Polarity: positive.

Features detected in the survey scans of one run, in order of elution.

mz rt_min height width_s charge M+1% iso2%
247.881 15.68 1.0e1 5 - - -
102.091 15.70 2.5e1 5 - - -
658.510 15.70 2.4e1 14 1 45 -
282.208 15.70 1.0e1 6 - - -
179.063 15.70 8.1e0 12 - - -
791.226 15.71 2.0e1 10 - - -
241.879 15.71 1.1e1 8 - - -
615.484 15.73 1.6e1 7 - - -
570.444 15.75 2.9e1 4 1 52 -
186.980 15.75 1.9e1 6 - - -
538.157 15.75 1.4e1 15 - - -
244.887 15.75 1.4e1 9 - - -
392.277 15.75 1.1e1 10 - - -
139.986 15.76 2.8e1 13 - - -
496.419 15.76 1.2e1 9 - - -
114.962 15.76 7.1e0 5 - - -
133.972 15.78 2.3e1 18 - - -
537.152 15.78 1.7e1 8 - - -
438.363 15.78 1.3e1 12 - - -
112.970 15.78 5.2e0 5 - - -
792.209 15.78 4.1e0 9 - - -
614.477 15.80 3.0e1 23 - - -
352.308 15.80 1.4e1 6 - - -
684.213 15.80 1.0e1 14 - - -
700.556 15.80 5.1e0 7 - - -
536.160 15.81 3.4e1 35 - - -
526.421 15.81 3.4e1 27 - - -
427.376 15.81 2.4e1 10 1 37 -
445.113 15.81 1.0e1 6 - - -
483.407 15.81 1.0e1 7 - - -
153.130 15.81 1.0e1 7 - - -
366.312 15.81 1.0e1 5 - - -
156.987 15.81 7.1e0 7 - - -
353.321 15.81 4.1e0 9 - - -
223.988 15.83 1.3e1 8 - - -
100.960 15.83 1.3e1 8 - - -
240.889 15.83 6.1e0 7 - - -
624.622 15.83 3.3e0 8 - - -
407.917 15.85 2.3e1 5 - - -
145.956 15.85 2.2e1 10 - - -
291.248 15.85 1.0e1 13 - - -
468.388 15.85 9.9e0 16 - - -
685.196 15.85 8.1e0 12 - - -
758.232 15.85 7.1e0 18 - - -
151.097 15.85 7.1e0 13 - - -
395.213 15.87 3.5e1 5 1 29 48
141.961 15.87 1.6e1 7 - - -
279.152 15.87 1.1e1 22 - - -
612.172 15.87 9.1e0 9 - - -
397.324 15.87 7.1e0 7 - - -
587.443 15.87 5.1e0 8 - - -
537.158 15.88 2.1e1 11 - - -
153.123 15.88 1.0e1 15 - - -
108.516 15.90 7.1e0 14 - - -
101.966 15.92 2.1e1 20 - - -
357.258 15.92 7.1e0 9 - - -
747.540 15.92 3.0e0 8 - - -
139.990 15.93 1.9e1 12 - - -
702.519 15.93 1.0e1 8 - - -
170.094 15.95 2.7e1 11 - - -
377.310 15.95 1.1e1 6 - - -
465.379 15.95 5.1e0 9 - - -
427.368 15.97 2.4e1 6 - - -
228.191 15.97 1.9e1 6 - - -
236.169 15.97 1.9e1 11 - - -
256.260 15.97 1.7e1 8 - - -
102.124 15.97 1.6e1 4 - - -
136.020 15.97 1.4e1 46 - - -
452.389 15.97 1.3e1 10 - - -
392.276 15.97 1.0e1 7 - - -
678.244 15.97 4.1e0 12 - - -
172.143 15.97 4.1e0 7 - - -
201.968 15.97 3.0e0 7 - - -
282.277 15.98 2.6e1 15 - - -
527.431 15.98 1.4e1 7 - - -
571.444 15.98 1.2e1 10 - - -
223.981 15.98 1.2e1 7 - - -
286.905 15.98 7.1e0 8 - - -
120.054 15.98 5.1e0 7 - - -
179.072 15.98 5.1e0 7 - - -
407.336 16.00 5.3e0 7 - - -
122.081 16.00 4.1e0 7 - - -
103.959 16.02 2.0e1 15 - - -
747.540 16.02 3.0e0 8 - - -
106.906 16.04 2.3e1 56 - - -
171.149 16.04 2.1e1 6 - - -
172.981 16.04 1.3e1 10 - - -
102.070 16.04 1.2e1 6 - - -
623.286 16.05 2.0e1 7 - - -
438.369 16.05 1.7e1 14 - - -
105.956 16.05 1.0e1 18 - - -
272.273 16.05 9.1e0 15 - - -
395.354 16.05 4.1e0 8 - - -
167.098 16.05 4.1e0 7 - - -
102.128 16.07 1.9e1 5 - - -
151.102 16.07 8.1e0 7 - - -
245.875 16.09 2.3e1 6 - - -
440.358 16.09 1.6e1 23 1 38 -
482.830 16.09 1.2e1 9 - - -
584.448 16.09 6.1e0 7 - - -
271.271 16.10 3.6e1 23 - - -
484.390 16.10 2.6e1 11 - - -
144.981 16.10 2.5e1 41 - - -
308.199 16.10 5.1e0 15 - - -
807.203 16.10 3.0e0 8 - - -
117.961 16.12 1.5e1 9 - - -
244.881 16.12 1.4e1 8 - - -
702.508 16.12 1.0e1 9 - - -
498.394 16.12 7.1e0 8 - - -
108.513 16.12 6.1e0 15 - - -
384.341 16.14 3.0e1 13 - - -
223.986 16.14 8.1e0 9 - - -
113.962 16.14 7.1e0 6 - - -
379.303 16.14 6.1e0 9 - - -
502.353 16.14 3.0e0 12 - - -
101.504 16.15 1.3e1 10 - - -
391.281 16.17 2.9e1 23 - - -
102.503 16.17 5.1e0 5 - - -
111.517 16.17 5.1e0 20 - - -
103.952 16.19 1.6e1 8 - - -
136.021 16.21 1.4e1 30 - - -
135.968 16.21 5.1e0 8 - - -
353.314 16.21 5.1e0 10 - - -
118.040 16.21 4.1e0 8 - - -
536.160 16.22 2.1e1 13 - - -
489.348 16.22 5.1e0 12 - - -
108.078 16.22 3.0e0 7 - - -
130.151 16.22 3.0e0 8 - - -
228.195 16.24 2.8e1 12 - - -
279.152 16.24 8.1e0 4 - - -
151.093 16.24 7.1e0 7 - - -
195.116 16.24 7.1e0 7 - - -
401.283 16.24 5.1e0 4 - - -
111.093 16.24 2.0e0 6 - - -
199.179 16.26 1.2e1 6 - - -
245.875 16.27 2.0e1 12 - - -
610.166 16.27 8.1e0 6 - - -
133.086 16.27 6.1e0 7 - - -
305.269 16.27 6.1e0 13 - - -
684.194 16.27 5.1e0 4 - - -
111.517 16.27 5.1e0 20 - - -
143.957 16.29 3.2e1 23 - - -
171.146 16.29 2.1e1 31 - - -
141.953 16.29 8.1e0 11 - - -
421.338 16.29 4.1e0 9 - - -
656.216 16.29 3.0e0 7 - - -
439.362 16.29 3.0e0 8 - - -
284.904 16.31 9.8e0 5 - - -
396.324 16.33 7.1e0 8 - - -
179.065 16.33 6.1e0 9 - - -
632.190 16.33 3.0e0 5 - - -
396.336 16.34 1.0e1 7 - - -
122.080 16.34 8.1e0 10 - - -
454.382 16.34 6.1e0 9 - - -
205.083 16.34 6.1e0 13 - - -
438.353 16.36 7.1e0 8 - - -
678.247 16.36 2.0e0 6 - - -
104.066 16.36 2.0e0 5 - - -
186.983 16.38 6.1e0 7 - - -
171.090 16.38 5.1e0 7 - - -
379.296 16.39 8.1e0 13 - - -
101.966 16.39 7.1e0 8 - - -
101.501 16.39 6.1e0 11 - - -
139.992 16.39 5.1e0 14 - - -
101.554 16.39 3.0e0 4 - - -
124.087 16.41 8.1e0 20 - - -
120.058 16.43 8.1e0 9 - - -
103.956 16.44 3.4e1 18 - - -
111.017 16.44 2.1e1 5 - - -
146.980 16.44 1.7e1 29 - - -
184.984 16.44 1.3e1 14 - - -
117.098 16.44 3.0e0 7 - - -
482.405 16.46 1.2e1 4 - - -
453.765 16.46 8.1e0 6 - - -
112.012 16.46 8.1e0 10 - - -
101.773 16.46 4.1e0 8 - - -
142.097 16.48 1.6e1 12 - - -
143.953 16.49 2.0e1 7 - - -
108.513 16.49 6.1e0 5 - - -
111.516 16.49 4.1e0 6 - - -
182.189 16.51 5.1e0 6 - - -
338.341 16.53 1.3e1 6 - - -
101.009 16.53 8.1e0 7 - - -
130.157 16.53 3.0e0 5 - - -
108.906 16.55 1.9e1 36 - - -
536.167 16.55 8.1e0 10 - - -
108.082 16.56 6.1e0 9 - - -
190.964 16.56 4.1e0 8 - - -
158.159 16.56 3.0e0 7 - - -
112.116 16.58 4.1e0 5 - - -
122.087 16.61 3.0e0 9 - - -
170.094 16.65 1.9e1 10 - - -
171.150 16.66 1.4e1 7 - - -
195.119 16.66 7.1e0 12 - - -
101.007 16.66 4.2e0 9 - - -
103.088 16.70 7.4e0 11 - - -
141.953 16.70 5.1e0 5 - - -
153.124 16.70 2.0e0 8 - - -
140.994 16.72 5.1e0 8 - - -
149.021 16.73 1.8e1 6 - - -
392.276 16.73 1.7e1 10 - - -
101.967 16.77 8.1e0 10 - - -
120.059 16.77 5.1e0 8 - - -
102.129 16.80 1.8e1 7 - - -
187.121 16.80 5.1e0 7 - - -
102.090 16.82 3.4e1 27 - - -
124.088 16.82 6.1e0 10 - - -
141.984 16.82 3.0e0 7 - - -
122.089 16.84 3.0e0 5 - - -
171.144 16.85 9.1e0 14 - - -
136.022 16.85 8.1e0 5 - - -
612.187 16.89 2.4e1 4 - - -
105.955 16.89 7.1e0 13 - - -
174.121 16.90 5.1e0 7 - - -
438.376 16.90 3.0e0 10 - - -
112.084 16.92 5.1e0 14 - - -
612.176 16.95 2.7e1 7 - - -
141.985 16.97 3.0e0 6 - - -
108.904 16.99 1.4e1 6 - - -
143.956 16.99 8.1e0 10 - - -
120.055 16.99 5.1e0 12 - - -
611.184 17.01 1.5e1 6 - - -
190.960 17.02 4.1e0 7 - - -
538.166 17.04 3.7e1 8 - - -
243.884 17.04 7.9e0 7 - - -
136.025 17.06 7.1e0 7 - - -
193.152 17.07 1.6e1 7 - - -
147.932 17.12 3.1e1 55 - - -
100.507 17.12 1.1e1 5 - - -
103.958 17.14 2.3e1 10 - - -
112.112 17.14 5.1e0 6 - - -
242.291 17.14 2.0e0 6 - - -
482.818 17.14 2.0e0 8 - - -
108.083 17.16 5.1e0 12 - - -
146.980 17.18 1.8e1 18 - - -
236.165 17.18 6.1e0 5 - - -
136.021 17.18 4.1e0 9 - - -
171.153 17.19 1.2e1 9 - - -
101.753 17.19 2.0e0 7 - - -
143.961 17.21 1.0e1 7 - - -
124.088 17.21 3.0e0 9 - - -
271.278 17.21 2.0e0 8 - - -
171.147 17.23 1.3e1 7 - - -
170.094 17.24 1.1e1 7 - - -
108.906 17.26 1.9e1 10 - - -
146.977 17.26 1.1e1 11 - - -
282.271 17.26 5.1e0 9 - - -
103.091 17.28 6.1e0 7 - - -
102.087 17.31 3.5e1 28 - - -
106.903 17.31 1.0e1 12 - - -
103.955 17.33 2.6e1 24 - - -
142.101 17.33 1.1e1 9 - - -
111.018 17.40 5.1e0 9 - - -
139.988 17.40 2.0e0 8 - - -
170.095 17.46 5.1e0 7 - - -
228.188 17.46 5.1e0 6 - - -
106.908 17.48 8.7e0 10 - - -
146.979 17.53 1.3e1 11 - - -
236.965 17.53 1.0e1 12 - - -
171.146 17.53 7.1e0 5 - - -
149.931 17.55 3.3e1 53 - - -
112.086 17.60 1.7e1 6 - - -
122.096 17.60 5.1e0 6 - - -
391.283 17.60 5.1e0 6 - - -
125.105 17.60 3.0e0 10 - - -
108.080 17.62 1.5e1 8 - - -
130.162 17.63 6.1e0 6 - - -
109.081 17.63 5.1e0 3 - - -
124.085 17.65 1.1e1 15 - - -
158.155 17.65 4.1e0 7 - - -
684.198 17.67 2.2e1 8 - - -
170.100 17.67 1.4e1 7 - - -
684.203 17.68 2.1e1 8 - - -
229.141 17.68 1.3e1 9 - - -
118.973 17.68 7.1e0 5 - - -
664.462 17.68 3.0e0 8 - - -
445.304 17.72 2.2e1 6 - - -
217.100 17.72 1.3e1 8 - - -
264.926 17.72 1.2e1 7 - - -
575.392 17.72 1.0e1 6 - - -
406.317 17.72 1.0e1 6 - - -
702.867 17.72 9.1e0 8 - - -
482.405 17.72 7.8e0 6 - - -
758.194 17.72 7.1e0 7 - - -
763.204 17.72 4.1e0 7 - - -
252.875 17.74 7.1e0 8 - - -
107.964 17.74 3.0e0 6 - - -
699.214 17.75 1.9e1 4 - - -
234.962 17.77 2.7e1 11 - - -
705.126 17.77 1.3e1 4 - - -
158.002 17.87 3.7e1 6 - - -
237.874 17.87 1.5e1 6 - - -
131.931 17.89 3.2e1 5 - - -
165.981 17.91 3.3e1 6 - - -
361.796 17.91 2.3e1 10 - - -
127.457 17.91 1.8e1 9 - - -
485.700 17.92 2.4e1 6 - - -
218.866 17.92 2.1e1 6 - - -
176.974 17.92 2.0e1 12 - - -
122.965 17.92 1.8e1 6 - - -
609.622 17.92 1.6e1 9 - - -
318.791 17.94 3.2e1 9 - - -
305.891 17.94 3.1e1 11 - - -
217.858 17.94 2.9e1 13 - - -
285.893 17.94 2.2e1 7 - - -
391.275 17.94 2.0e1 9 - - -
238.367 17.94 1.6e1 8 - - -
185.921 17.96 3.2e1 10 - - -
187.957 17.96 2.8e1 10 - - -
163.940 17.96 1.7e1 8 - - -
201.005 17.97 3.4e1 15 - - -
147.962 17.97 3.1e1 5 - - -
419.769 17.97 2.5e1 13 - - -
171.970 17.97 2.0e1 7 - - -
784.480 17.99 2.8e1 7 - - -
594.615 17.99 2.6e1 12 - - -
176.969 17.99 2.6e1 10 - - -
472.699 17.99 2.0e1 9 - - -
746.512 17.99 1.8e1 8 - - -
236.933 17.99 1.7e1 9 - - -
816.456 17.99 1.4e1 8 - - -
264.867 18.01 2.0e1 8 - - -
755.520 18.01 1.9e1 10 - - -
560.622 18.01 1.5e1 7 - - -
640.590 18.02 3.3e1 9 - - -
523.675 18.02 3.2e1 6 - - -
471.788 18.02 2.4e1 7 - - -
713.535 18.02 2.1e1 10 - - -
712.541 18.04 3.2e1 9 - - -
420.771 18.04 2.6e1 18 - - -
733.513 18.04 2.0e1 8 - - -
675.563 18.04 2.0e1 7 - - -
147.936 18.04 2.0e1 6 - - -
613.608 18.04 1.8e1 11 - - -
633.586 18.04 1.7e1 11 - - -
651.576 18.04 1.3e1 10 - - -
414.791 18.06 3.4e1 8 - - -
519.673 18.06 3.1e1 11 - - -
520.670 18.06 2.5e1 12 - - -
622.588 18.06 2.0e1 8 - - -
552.653 18.06 1.8e1 14 - - -
644.576 18.06 1.7e1 8 - - -
668.552 18.06 1.4e1 10 - - -
403.744 18.08 3.5e1 11 - - -
787.477 18.08 2.2e1 8 - - -
743.498 18.08 1.8e1 11 - - -
750.499 18.08 1.8e1 8 - - -
399.740 18.09 2.7e1 15 - - -
741.521 18.09 2.5e1 16 - - -
512.667 18.09 2.1e1 10 - - -
624.584 18.09 1.7e1 10 - - -
790.486 18.11 2.0e1 10 - - -
100.958 18.11 2.0e1 6 - - -
163.939 18.11 1.8e1 14 - - -
401.740 18.13 3.5e1 16 - - -
437.760 18.13 2.6e1 12 - - -
438.752 18.13 2.4e1 8 - - -
545.641 18.13 2.3e1 8 - - -
398.750 18.13 2.2e1 17 - - -
187.920 18.13 2.0e1 6 - - -
737.506 18.13 1.4e1 10 - - -
400.744 18.14 2.8e1 9 - - -
144.969 18.16 2.1e1 6 - - -
476.674 18.16 1.7e1 5 - - -
786.503 18.16 1.4e1 6 - - -
543.622 18.18 1.6e1 10 - - -
153.958 18.18 1.2e1 7 - - -
383.837 18.19 3.1e1 15 - - -
442.757 18.19 2.8e1 14 - - -
287.834 18.19 2.5e1 8 - - -
549.635 18.19 2.0e1 12 - - -
595.620 18.19 1.6e1 9 - - -
444.751 18.21 2.6e1 18 - - -
187.963 18.21 1.8e1 5 - - -
385.830 18.23 2.8e1 17 - - -
441.761 18.23 2.7e1 7 - - -
289.876 18.23 2.5e1 8 - - -
436.754 18.23 1.4e1 8 - - -
384.839 18.25 3.2e1 14 - - -
299.869 18.25 2.3e1 15 - - -
289.822 18.25 1.7e1 9 - - -
665.564 18.25 1.4e1 8 - - -
178.987 18.25 1.3e1 13 - - -
155.004 18.26 2.9e1 13 - - -
400.748 18.26 2.2e1 10 - - -
344.813 18.26 1.0e1 9 - - -
101.007 18.28 1.3e1 7 - - -
548.662 18.28 1.2e1 8 - - -
135.967 18.28 1.2e1 9 - - -
185.984 18.30 3.3e1 44 - - -
381.832 18.30 2.3e1 9 - - -
409.746 18.30 1.2e1 6 - - -
703.559 18.30 9.1e0 6 - - -
915.379 18.30 6.1e0 10 - - -
410.773 18.31 2.5e1 5 - - -
489.734 18.31 2.2e1 5 - - -
404.740 18.31 1.8e1 8 - - -
223.990 18.31 1.0e1 18 - - -
102.959 18.33 1.0e1 7 - - -
600.614 18.33 1.0e1 11 - - -
